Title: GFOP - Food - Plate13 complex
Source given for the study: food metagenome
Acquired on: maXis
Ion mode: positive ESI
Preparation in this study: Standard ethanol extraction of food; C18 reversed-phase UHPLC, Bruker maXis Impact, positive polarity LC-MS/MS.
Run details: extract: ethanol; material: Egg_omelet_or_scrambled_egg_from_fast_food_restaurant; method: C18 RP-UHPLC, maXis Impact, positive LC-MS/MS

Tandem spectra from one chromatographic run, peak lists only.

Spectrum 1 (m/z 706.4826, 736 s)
496.3340 4%
641.5087 21%
642.5148 4%
704.4989 11%
706.4819 100%

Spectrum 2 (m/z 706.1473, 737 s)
389.2541 6%
447.2852 5%
641.5145 11%
642.5165 7%
642.5654 5%
703.5581 9%
704.5081 15%
706.1501 100%

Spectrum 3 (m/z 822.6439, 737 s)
822.6435 100%

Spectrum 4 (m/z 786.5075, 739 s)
120.9662 14%
164.0081 46%
184.0751 5%
415.2179 6%
487.2310 8%
623.5032 26%
624.5042 14%
645.4867 100%
646.4870 30%
647.4938 13%
649.5146 8%
663.4989 4%
743.4609 44%
744.4679 29%
745.4587 5%
784.4870 5%
786.5082 67%

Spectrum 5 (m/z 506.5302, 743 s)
282.2765 7%
283.2790 5%
506.5296 100%

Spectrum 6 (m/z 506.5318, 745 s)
135.0033 9%
282.2769 10%
283.2798 6%
492.5447 5%
506.5312 100%

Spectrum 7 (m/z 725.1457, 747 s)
475.2855 5%
667.5228 6%
685.4299 20%
686.4374 15%
725.1464 100%

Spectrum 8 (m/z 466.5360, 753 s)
243.2520 3%
466.5333 100%

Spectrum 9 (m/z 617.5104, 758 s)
331.9470 6%
351.9545 5%
353.9531 8%
393.9706 9%
455.9829 9%
475.9941 9%
477.9947 5%
540.0082 40%
558.0180 14%
617.5114 100%

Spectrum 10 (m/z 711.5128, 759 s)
90.9788 4%
643.5276 100%
644.5323 53%
645.5376 8%

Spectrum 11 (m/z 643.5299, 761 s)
640.4133 5%
643.5269 100%

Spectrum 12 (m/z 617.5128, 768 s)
309.9482 7%
339.2891 10%
393.9671 9%
415.9740 13%
455.9886 19%
475.9885 9%
477.9872 15%
540.0059 58%
558.0138 18%
617.5121 100%

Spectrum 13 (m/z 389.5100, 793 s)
136.9337 15%
154.9440 15%
172.9507 15%
190.9603 14%
210.9689 6%
228.9781 18%
246.9855 5%
264.2675 4%
343.1951 100%
344.1974 14%
361.2066 41%
362.2087 12%

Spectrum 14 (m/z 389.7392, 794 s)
118.9202 4%
136.9296 17%
154.9424 19%
172.9510 19%
179.9751 3%
190.9634 12%
192.9583 7%
210.9662 8%
215.9975 4%
228.9795 19%
246.9893 7%
331.2143 3%
343.1356 3%
343.1952 100%
344.1995 29%
345.1999 5%
361.2063 57%
362.2087 8%
